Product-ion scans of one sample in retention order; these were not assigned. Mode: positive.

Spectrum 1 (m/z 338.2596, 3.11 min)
69.0357 12
81.0389 3
83.0537 17
95.0561 6
97.0711 6
98.0304 84
107.0575 6
109.0731 6
111.0535 5
111.0899 18
116.0433 100
117.0475 5
121.0753 3
123.0898 8
135.0923 7
139.0884 3
149.1090 16
153.1049 4
223.1866 4
254.1607 3
282.1941 3
338.2589 57

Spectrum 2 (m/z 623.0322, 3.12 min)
269.9236 4
287.9355 3
289.9312 5
291.9266 3
331.9440 9
351.9515 6
353.9459 4
393.9628 17
395.9609 4
413.9709 11
415.9663 9
455.9828 16
457.9786 4
475.9902 18
477.9858 30
540.0042 81
541.0070 8
558.0153 25
623.0319 100

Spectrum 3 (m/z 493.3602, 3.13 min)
81.0012 2
85.0334 2
100.0829 6
113.0321 100
114.0358 8
146.0945 3
236.1852 11
254.1971 27
255.2001 5
288.2210 2
316.2159 11
317.2199 3
322.2648 4
334.2281 11
335.2310 2
335.2964 3
350.2594 4
353.3080 2
363.2920 5
381.3032 27
382.3067 7

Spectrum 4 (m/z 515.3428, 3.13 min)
276.1808 5
388.2386 100
389.2419 26
390.2452 3
515.3425 42

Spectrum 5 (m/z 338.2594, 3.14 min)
69.0356 12
83.0543 18
93.0398 4
95.0560 7
97.0705 7
98.0308 91
99.0334 4
107.0564 4
109.0735 9
111.0533 5
111.0888 24
116.0434 100
117.0467 6
121.0745 7
123.0895 8
135.0912 7
139.0880 4
149.1092 15
163.1250 4
205.1762 7
256.2492 4
338.2595 63

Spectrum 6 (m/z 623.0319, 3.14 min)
287.9355 4
289.9318 5
331.9441 11
351.9508 7
353.9471 4
393.9636 19
413.9706 11
415.9659 10
455.9821 16
457.9788 5
475.9889 16
477.9852 30
540.0040 82
541.0070 10
558.0152 25
623.0319 100

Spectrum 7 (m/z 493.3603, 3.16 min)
81.0015 2
85.0336 3
100.0826 8
113.0321 100
114.0354 7
146.0936 2
236.1855 12
254.1967 26
255.1997 4
316.2162 12
317.2196 2
322.2628 3
334.2278 11
335.2323 3
335.2956 4
350.2602 5
353.3060 2
363.2924 6
381.3036 25
382.3061 7

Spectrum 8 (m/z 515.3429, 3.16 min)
276.1802 4
388.2384 100
389.2419 25
390.2448 3
515.3426 42

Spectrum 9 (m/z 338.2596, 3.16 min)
69.0359 8
70.0318 4
83.0540 22
95.0560 4
97.0347 4
97.0720 9
98.0305 92
107.0572 6
109.0721 7
111.0516 5
111.0885 21
116.0436 100
117.0472 5
121.0746 5
123.0905 5
135.0921 6
149.1095 15
163.1260 4
205.1771 4
223.1884 4
282.1935 4
338.2585 64

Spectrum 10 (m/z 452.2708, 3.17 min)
88.0442 4
102.0627 29
103.0666 3
120.0762 17
141.0540 6
145.0773 2
191.1614 3
194.0993 2
223.0631 12
370.2617 7
371.2718 5
384.2630 13
386.2556 5
392.2475 27
393.2528 8
398.2707 6
416.2866 49
417.2897 11
418.2841 10
452.2715 100

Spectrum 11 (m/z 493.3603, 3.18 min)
81.0018 2
85.0336 3
100.0830 8
113.0321 100
114.0354 8
146.0937 3
236.1853 12
254.1968 28
255.2002 5
280.1775 2
316.2165 12
317.2203 3
322.2637 4
334.2278 11
335.2303 2
335.2954 4
350.2597 4
353.3079 2
363.2920 5
381.3031 28
382.3075 8

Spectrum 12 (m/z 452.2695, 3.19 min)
70.0312 4
71.0157 4
88.0451 3
102.0623 20
120.0760 13
191.1615 4
194.0982 3
223.0635 8
277.1158 2
370.2674 16
371.2626 2
384.2606 8
385.2684 5
386.2572 5
387.2516 2
392.2481 24
393.2516 10
398.2784 3
416.2868 43
417.2923 7
418.2841 14
452.2714 100

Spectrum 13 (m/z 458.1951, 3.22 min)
88.0443 7
120.0751 32
318.2357 7
354.2095 51
355.2111 10
356.2065 13
368.2259 14
369.2296 5
390.1888 100
391.1922 31
392.1869 86
393.1889 12
394.1847 5
404.2066 38
405.2071 8
406.2033 26
422.2132 13
426.1651 17
427.1725 6
428.1647 17
440.1863 8
442.1865 10

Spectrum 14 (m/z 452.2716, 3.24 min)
102.0636 7
105.0416 4
120.0749 7
141.0538 11
143.0615 5
155.0687 4
209.1725 4
223.0625 9
370.2646 13
371.2758 9
392.2506 26
393.2516 8
416.2838 11
417.2925 5
452.2713 100

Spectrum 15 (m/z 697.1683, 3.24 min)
415.1173 5
416.1231 2
419.1111 6
459.1093 4
605.2758 2
617.1983 22
618.1997 7
619.1967 9
620.2012 2
661.1900 100
662.1937 36
663.1906 41
664.1917 12
665.1951 3
665.2991 2
694.3707 8
695.3688 5
697.1660 28

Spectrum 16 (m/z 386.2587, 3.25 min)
95.0556 2
105.0407 3
119.0585 1
133.0766 1
136.0371 44
137.0221 10
145.0762 1
174.1062 2
175.1264 2
200.1271 1
206.0957 2
225.0243 1
296.2242 2
386.2593 100

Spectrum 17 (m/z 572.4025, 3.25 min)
154.0632 1
154.1000 3
239.1986 2
328.2144 2
346.2267 34
347.2302 8
348.2303 2
441.3044 51
442.3059 14
443.3092 3
459.3149 23
460.3174 7
461.3192 1
472.3441 2
570.3809 2
572.4016 100

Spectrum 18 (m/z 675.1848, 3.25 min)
86.0652 12
129.9711 5
166.0113 6
180.0271 6
184.0236 24
195.0398 100
196.0414 10
198.0395 65
199.0436 9
215.0676 61
216.0695 6
217.0839 8
223.0367 59
224.0397 12
417.1523 8
419.1163 7
433.1074 5
437.1240 13
438.1270 6
453.1322 9
455.1303 8
675.1797 7

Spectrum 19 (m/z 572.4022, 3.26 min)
154.1000 3
239.1969 2
328.2137 1
346.2266 36
347.2291 8
441.3046 55
442.3070 16
443.3113 2
459.3146 27
460.3165 9
472.3474 2
572.4024 100

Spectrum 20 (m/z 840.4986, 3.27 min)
100.0830 6
116.0433 15
128.0818 11
156.0792 45
182.0973 8
213.1427 22
243.1554 13
270.1926 33
331.1372 8
359.1332 24
397.2995 100
398.3026 24
444.1905 68
445.1939 19
446.1922 6
482.3550 14
513.2748 6
571.2933 36
572.2961 15
598.3297 7
725.4344 7
840.4985 24

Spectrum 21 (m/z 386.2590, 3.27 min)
105.0406 2
136.0369 24
137.0215 9
195.0488 1
200.1288 1
206.0952 1
225.0240 2
296.2229 1
299.0555 1
384.2395 2
386.2588 100

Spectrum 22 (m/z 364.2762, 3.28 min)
81.0379 5
96.0538 4
97.0717 5
107.0563 7
109.0723 5
111.0518 4
121.0752 5
123.0878 4
125.0733 2
135.0555 16
135.0904 3
138.1035 41
148.0877 10
163.1258 7
166.1010 76
167.1032 5
184.0227 2
184.1136 100
185.1181 11
315.2236 6
346.2661 4
364.2769 8

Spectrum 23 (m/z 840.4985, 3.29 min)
100.0830 7
116.0435 15
128.0813 12
156.0792 45
182.0974 10
213.1421 25
243.1550 16
270.1931 35
331.1390 8
359.1342 26
360.1368 6
397.2991 100
398.3027 24
444.1902 67
445.1935 19
482.3542 12
513.2756 8
571.2937 38
572.2966 15
598.3313 8
725.4330 7
840.4976 23

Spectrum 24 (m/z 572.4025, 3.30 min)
154.1000 2
239.1969 1
328.2128 1
346.2259 35
347.2286 7
348.2339 1
441.3036 51
442.3073 15
443.3094 2
459.3148 25
460.3177 8
461.3216 2
472.3467 2
572.4017 100

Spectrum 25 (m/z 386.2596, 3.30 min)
105.0414 3
135.9881 1
136.0376 10
137.0211 13
143.0645 1
174.1037 2
198.1078 1
211.1889 1
223.0527 1
225.0273 1
296.2261 2
384.2540 1
386.2579 100

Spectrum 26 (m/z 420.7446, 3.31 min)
100.0828 100
114.0996 5
116.0436 30
121.0380 21
126.9950 10
137.1076 17
150.0674 9
154.0453 8
182.0434 45
183.0463 4
201.1047 14
243.1556 16
270.1929 22
271.1942 4
318.1805 4
331.1371 32
332.1395 10
355.2498 10
359.1343 19
360.1365 5
397.2994 21
398.3004 6

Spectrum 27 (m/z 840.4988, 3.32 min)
100.0830 8
116.0436 17
128.0815 13
156.0794 47
182.0976 9
213.1422 25
243.1554 16
270.1932 35
331.1381 8
359.1339 28
360.1371 6
397.2993 100
398.3024 27
444.1904 68
445.1932 19
482.3555 10
513.2754 8
571.2942 39
572.2976 14
598.3310 8
725.4341 7
840.4988 24

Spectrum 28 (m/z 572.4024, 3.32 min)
154.0993 2
239.1979 2
328.2143 2
346.2260 34
347.2298 7
441.3039 51
442.3072 15
443.3103 2
459.3152 25
460.3182 8
461.3210 1
472.3480 2
572.4022 100

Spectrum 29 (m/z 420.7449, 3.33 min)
98.9962 5
100.0830 100
101.0868 8
116.0434 31
121.0381 21
126.9954 9
137.1082 17
150.0678 9
154.0461 7
182.0437 48
183.0474 6
201.1044 13
243.1546 26
264.1081 7
270.1927 21
331.1371 34
332.1400 10
355.2484 9
359.1336 26
360.1366 5
397.2996 27
398.3027 6

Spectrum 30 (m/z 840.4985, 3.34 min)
100.0830 8
116.0435 18
128.0813 14
156.0793 46
182.0432 7
182.0973 10
213.1423 26
243.1550 17
270.1932 35
331.1379 9
359.1337 30
360.1371 7
397.2993 100
398.3028 26
444.1901 68
445.1934 19
482.3543 10
513.2756 8
571.2939 38
572.2971 13
598.3304 8
840.4973 22

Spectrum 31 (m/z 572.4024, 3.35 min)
154.1001 2
239.1965 1
328.2160 2
346.2260 31
347.2291 7
441.3038 50
442.3070 14
443.3099 2
459.3149 26
460.3188 8
461.3208 1
472.3497 2
572.4021 100

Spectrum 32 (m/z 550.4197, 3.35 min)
86.0653 20
123.0542 5
132.0768 27
154.0999 87
155.1037 8
172.1121 8
186.1277 4
208.1521 7
236.1488 18
239.1965 100
240.1996 16
267.1931 31
268.1964 5
285.2050 16
306.2318 8
391.3246 11
419.3202 31
420.3237 10
437.3326 8
522.4239 10
523.4259 4
550.4203 30

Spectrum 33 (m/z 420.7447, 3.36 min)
100.0829 100
101.0854 7
102.0620 9
114.1010 7
116.0430 44
120.0746 7
121.0382 27
126.9951 11
137.1078 22
154.0464 10
182.0438 44
183.0460 8
201.1049 13
243.1560 20
270.1943 25
331.1379 39
332.1425 10
355.2491 8
359.1353 26
397.2980 38
398.3004 10
418.2989 7

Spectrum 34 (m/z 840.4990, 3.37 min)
100.0828 8
116.0435 17
128.0814 13
156.0795 47
182.0975 9
213.1423 24
243.1551 16
270.1930 35
331.1373 8
359.1338 28
360.1375 7
397.2993 100
398.3025 24
444.1902 69
445.1937 20
482.3547 11
513.2751 8
571.2935 39
572.2968 14
598.3301 9
725.4329 7
840.4981 21

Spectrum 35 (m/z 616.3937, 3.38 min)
109.0729 2
210.1317 3
232.1148 2
262.1274 29
263.1323 4
263.1591 1
331.9437 1
376.2013 61
377.2043 15
378.2087 2
393.9622 2
413.9684 2
415.9635 1
455.9825 2
475.9897 2
477.9852 3
489.2907 23
490.2945 7
540.0055 9
558.0140 3
616.3927 100

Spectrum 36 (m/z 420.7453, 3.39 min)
100.0829 100
101.0863 6
102.0622 25
116.0433 28
120.0755 13
121.0383 22
126.9956 8
137.1082 18
150.0682 9
154.0450 11
182.0439 47
183.0459 6
201.1035 12
243.1544 18
270.1908 16
331.1372 37
332.1410 7
355.2507 7
359.1337 23
382.3237 21
397.2999 22
418.3029 19

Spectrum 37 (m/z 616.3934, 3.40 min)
210.1309 4
232.1152 3
262.1273 34
263.1305 5
376.2022 75
377.2055 17
378.2087 2
393.9621 3
413.9698 2
415.9673 2
455.9824 3
475.9897 3
477.9887 4
489.2899 22
490.2922 7
502.3197 2
540.0039 10
558.0168 4
616.3927 100

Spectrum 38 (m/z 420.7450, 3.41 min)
100.0828 100
101.0865 11
102.0627 54
114.1000 11
116.0435 37
120.0745 19
121.0376 17
126.9956 10
137.1077 14
182.0430 47
201.1035 9
243.1544 15
270.1930 18
331.1368 34
350.2972 14
359.1334 23
382.3241 47
383.3286 13
386.2696 8
397.2980 15
398.3046 8
418.3007 24

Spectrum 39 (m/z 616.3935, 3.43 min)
210.1314 4
232.1150 3
262.1272 38
263.1306 6
331.9447 2
376.2018 75
377.2057 19
393.9650 3
413.9676 2
455.9845 3
475.9916 4
477.9851 5
489.2904 23
490.2934 8
502.3221 2
540.0045 10
558.0156 4
616.3931 100

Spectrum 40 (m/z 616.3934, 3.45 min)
210.1312 4
232.1160 2
262.1270 37
263.1324 6
351.9532 2
376.2018 75
377.2052 16
378.2088 3
393.9641 4
413.9691 3
415.9669 2
455.9812 3
475.9896 3
477.9842 6
489.2889 25
490.2928 5
502.3240 2
540.0041 14
558.0153 5
616.3926 100

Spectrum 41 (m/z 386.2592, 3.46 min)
107.0573 1
109.0735 1
111.0530 1
111.0887 2
125.0686 1
128.0814 2
142.0995 3
149.1093 1
156.1143 2
163.1268 2
167.1238 2
181.1387 1
184.1481 3
192.0806 2
198.1671 3
212.1838 4
219.1940 1
268.2505 11
269.2527 2
322.2624 2
358.2432 1
386.2587 100

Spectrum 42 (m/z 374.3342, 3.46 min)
105.0413 57
106.0452 5
148.0887 100
149.0922 11
164.0849 5

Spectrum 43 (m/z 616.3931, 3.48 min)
109.0721 2
210.1304 4
232.1155 2
262.1279 25
263.1309 4
263.1618 2
331.9470 2
376.2013 65
377.2053 13
378.2079 2
393.9631 3
413.9703 2
415.9688 3
455.9836 3
475.9896 5
477.9863 7
489.2904 24
490.2941 6
540.0059 19
558.0146 7
613.3295 2
616.3937 100

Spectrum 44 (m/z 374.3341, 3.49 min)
105.0412 58
106.0460 5
148.0885 100
149.0924 9

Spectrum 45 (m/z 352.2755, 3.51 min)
69.0361 9
83.0539 20
93.0387 5
95.0558 9
97.0714 11
98.0304 75
107.0568 17
109.0732 11
111.0526 7
111.0892 20
116.0434 100
117.0462 5
121.0744 11
123.0901 13
125.0700 7
135.0921 7
137.1073 5
149.1090 12
163.1258 19
212.1125 5
237.2063 6
352.2748 73

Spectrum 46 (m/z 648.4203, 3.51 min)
210.1319 4
232.1149 2
253.0903 2
262.1276 21
263.1327 2
294.1557 4
366.1819 3
374.2572 1
376.2017 21
377.2052 5
408.2295 20
409.2324 5
410.2314 1
474.2876 1
489.2900 11
490.2972 3
493.2841 1
521.3176 11
522.3204 4
616.3954 9
617.3935 3
648.4203 100

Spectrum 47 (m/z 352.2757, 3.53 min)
69.0359 10
83.0537 22
95.0559 10
97.0717 12
98.0305 89
99.0336 5
107.0572 13
109.0731 11
111.0523 8
111.0889 18
116.0434 100
121.0743 9
123.0906 11
125.0694 6
135.0919 8
149.1092 8
163.1262 18
212.1095 6
219.1941 5
237.2048 5
296.2101 5
352.2752 71

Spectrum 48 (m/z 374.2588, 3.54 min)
98.0301 2
105.0415 14
106.0446 1
120.0154 4
131.0602 1
138.0283 3
148.0887 23
149.0918 2
250.2381 2
277.2029 1
374.2586 100

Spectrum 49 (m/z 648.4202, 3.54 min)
180.1192 1
210.1311 4
232.1133 2
253.0900 3
262.1275 23
263.1308 3
294.1549 5
310.1525 1
366.1810 4
374.2610 3
376.2018 23
377.2070 5
408.2299 22
409.2339 5
489.2897 11
490.2934 4
493.2828 2
521.3177 13
522.3207 4
616.3937 9
617.3986 4
648.4194 100

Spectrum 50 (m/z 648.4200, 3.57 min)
210.1300 4
232.1146 3
252.1063 1
253.0897 3
262.1277 25
263.1324 3
294.1557 4
310.1546 2
366.1790 3
374.2591 3
376.2024 24
377.2085 5
408.2291 22
409.2316 5
474.2924 1
489.2889 11
490.2944 4
521.3165 11
522.3212 4
616.3952 9
617.3922 4
648.4199 100

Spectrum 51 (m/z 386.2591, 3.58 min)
121.0750 2
192.0810 2
212.1834 2
223.0448 1
384.2352 1
386.2587 100

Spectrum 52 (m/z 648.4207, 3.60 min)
210.1327 4
232.1168 2
253.0896 3
262.1278 24
263.1317 3
294.1548 6
366.1797 4
374.2580 5
375.2613 1
376.2027 22
377.2049 6
390.2293 1
408.2299 22
409.2311 5
489.2905 10
490.2951 4
493.2825 2
521.3181 11
522.3199 5
616.3910 7
617.3950 4
648.4196 100

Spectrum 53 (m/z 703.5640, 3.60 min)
98.0304 6
116.0434 27
237.2069 2
352.2760 100
353.2795 24
354.2826 2
374.2574 8

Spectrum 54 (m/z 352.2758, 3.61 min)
69.0360 14
70.0322 5
83.0539 27
95.0557 11
97.0717 12
98.0305 86
99.0339 5
107.0570 14
109.0730 14
111.0528 10
111.0890 21
116.0434 100
121.0747 10
123.0909 15
125.0700 7
135.0919 7
137.1074 5
149.1086 8
163.1261 16
167.1216 5
212.1106 5
352.2759 60

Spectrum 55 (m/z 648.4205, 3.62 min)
210.1308 6
253.0891 3
262.1278 22
263.1294 2
294.1557 6
366.1861 3
374.2579 7
375.2648 2
376.2014 28
377.2043 6
390.2261 3
408.2301 19
409.2318 6
474.2925 2
489.2920 13
490.2929 4
493.2859 2
521.3165 16
522.3201 3
616.3947 11
617.3986 4
648.4194 100

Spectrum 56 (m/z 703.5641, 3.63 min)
98.0303 6
116.0434 23
237.2056 2
352.2758 100
353.2801 18
354.2833 3
355.2730 2
374.2577 19
375.2598 4
390.2233 2

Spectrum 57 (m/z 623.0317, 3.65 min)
287.9359 4
289.9312 5
290.9158 4
291.9267 4
329.9482 4
331.9440 10
351.9512 6
353.9457 4
373.9561 4
393.9633 19
395.9606 4
413.9718 13
415.9662 13
455.9832 17
457.9791 6
475.9889 20
477.9848 35
540.0041 88
541.0062 9
558.0151 29
623.0316 100

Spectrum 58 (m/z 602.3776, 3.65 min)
171.0971 4
233.1370 3
262.1269 10
263.1252 4
351.1729 3
374.2597 36
375.2606 6
376.2013 32
377.2088 6
390.2235 8
406.1956 3
408.2349 4
460.2772 3
475.2759 100
476.2810 33
477.2822 3
516.3032 4
571.1854 5
572.1930 4
573.1841 8
600.1823 5
602.3776 81

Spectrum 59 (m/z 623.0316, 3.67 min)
125.9658 4
269.9234 4
289.9311 6
290.9144 4
329.9473 4
331.9435 11
351.9512 8
353.9471 4
393.9631 21
395.9596 4
413.9707 12
415.9660 13
455.9824 15
457.9786 6
475.9888 19
477.9856 33
478.9848 4
540.0042 91
541.0056 10
558.0152 28
623.0317 100

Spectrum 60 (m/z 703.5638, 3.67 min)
98.0300 4
116.0431 26
125.1048 2
352.2755 100
353.2791 21
354.2838 3
374.2581 14
375.2677 3
390.2243 2

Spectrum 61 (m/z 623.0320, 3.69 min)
269.9231 4
289.9311 6
290.9153 4
331.9442 11
333.9388 4
351.9515 7
353.9452 4
373.9560 4
393.9631 21
395.9604 4
413.9702 12
415.9655 12
455.9819 16
457.9790 6
475.9897 19
477.9851 33
540.0042 85
541.0059 9
558.0149 27
623.0312 100

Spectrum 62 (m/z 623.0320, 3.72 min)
269.9242 4
287.9348 4
289.9313 7
290.9134 4
331.9438 10
333.9385 4
351.9498 8
353.9473 4
373.9550 5
393.9630 21
395.9594 4
413.9700 13
415.9668 12
455.9822 18
457.9786 6
475.9904 19
477.9848 35
540.0036 91
541.0070 10
558.0145 30
623.0316 100

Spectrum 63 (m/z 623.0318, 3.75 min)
125.9656 4
269.9234 4
289.9311 7
290.9158 5
329.9485 4
331.9435 13
333.9403 5
351.9509 9
353.9467 4
373.9566 4
393.9638 22
395.9603 4
413.9712 14
415.9664 14
455.9824 18
457.9785 7
475.9902 22
477.9855 36
540.0042 94
541.0065 11
558.0146 29
623.0316 100

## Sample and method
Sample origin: Moorena bouillonii
Acquired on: impact HD
Setting: American Samoa
Extract: dichloromethane-methanol (2:1)
Latitude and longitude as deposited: 14.33 S, 170.80 W
Material: cyanobacterial biomass
Shrimp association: shrimp
Dataset: Moorena bouillonii extracts
Accession: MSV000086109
